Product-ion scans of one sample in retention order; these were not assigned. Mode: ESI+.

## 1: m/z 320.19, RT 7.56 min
mz_values: [302.116, 303.053, 276.160, 274.118, 284.165, 260.000, 258.143, 275.057, 311.200, 292.253]
intensity_values: [1000, 191, 176, 164, 120, 104, 88, 70, 68, 59]

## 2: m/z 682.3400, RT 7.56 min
mz_values: [664.033, 638.300, 665.273, 672.819, 646.382, 620.178, 664.576, 647.104, 663.174, 666.493]
intensity_values: [1000, 216, 151, 142, 136, 129, 85, 84, 64, 61]

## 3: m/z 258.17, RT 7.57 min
mz_values: [154.083, 240.082, 216.042, 241.055, 212.266, 214.103, 111.899, 230.161, 198.972, 239.139]
intensity_values: [1000, 297, 133, 62, 47, 46, 44, 43, 31, 28]

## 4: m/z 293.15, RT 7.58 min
mz_values: [275.146, 274.172, 249.131, 276.023, 247.064, 248.133, 233.071, 231.055, 246.220, 265.139]
intensity_values: [1000, 180, 143, 98, 96, 73, 53, 44, 43, 42]

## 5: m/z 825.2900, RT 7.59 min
mz_values: [807.054, 781.234, 789.200, 806.339, 790.303, 807.935, 664.924, 733.751, 607.139, 701.156]
intensity_values: [1000, 429, 314, 261, 209, 174, 155, 144, 136, 132]

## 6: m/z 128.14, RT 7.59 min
mz_values: [82.903, 111.017, 99.926, 109.905, 85.882, 101.099, 84.054, 71.974, 87.077, 84.906]
intensity_values: [1000, 998, 590, 421, 222, 140, 129, 91, 54, 50]

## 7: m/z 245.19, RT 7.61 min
mz_values: [85.995, 227.066, 199.114, 132.015, 217.086, 228.200, 203.149, 200.208, 204.136, 201.156]
intensity_values: [1000, 474, 285, 106, 106, 92, 47, 43, 32, 32]

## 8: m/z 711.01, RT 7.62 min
mz_values: [692.299, 693.168, 667.247, 675.343, 666.134, 701.635, 689.418, 694.267, 674.608, 665.365]
intensity_values: [1000, 819, 194, 183, 182, 173, 160, 108, 104, 103]

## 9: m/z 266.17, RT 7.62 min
mz_values: [178.069, 248.090, 220.204, 249.077, 222.121, 206.039, 204.228, 238.177, 230.090, 224.109]
intensity_values: [1000, 963, 126, 92, 91, 90, 65, 61, 53, 34]

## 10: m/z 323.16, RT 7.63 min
mz_values: [305.117, 306.127, 277.194, 261.140, 279.151, 287.031, 278.065, 263.162, 291.075, 249.098]
intensity_values: [1000, 173, 171, 149, 114, 90, 66, 54, 43, 34]

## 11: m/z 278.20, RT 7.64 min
mz_values: [174.111, 260.194, 236.130, 208.069, 156.043, 232.114, 234.249, 220.134, 218.089, 261.086]
intensity_values: [1000, 320, 284, 90, 88, 58, 57, 43, 42, 41]

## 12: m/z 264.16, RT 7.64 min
mz_values: [246.063, 220.112, 218.119, 236.121, 247.074, 202.051, 114.087, 204.109, 228.201, 232.101]
intensity_values: [1000, 226, 213, 120, 93, 71, 66, 64, 60, 52]

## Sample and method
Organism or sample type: Ircinia campana
Instrument: 7T LTQ FT Ultra, Thermo Fisher Scientific
Sample: material: seawater dissolved organic matter extract; treatment: exhalent seawater; method: reverse phase LC, positive ESI, FT-ICR; setting: near-shore hard bottom reef
Project: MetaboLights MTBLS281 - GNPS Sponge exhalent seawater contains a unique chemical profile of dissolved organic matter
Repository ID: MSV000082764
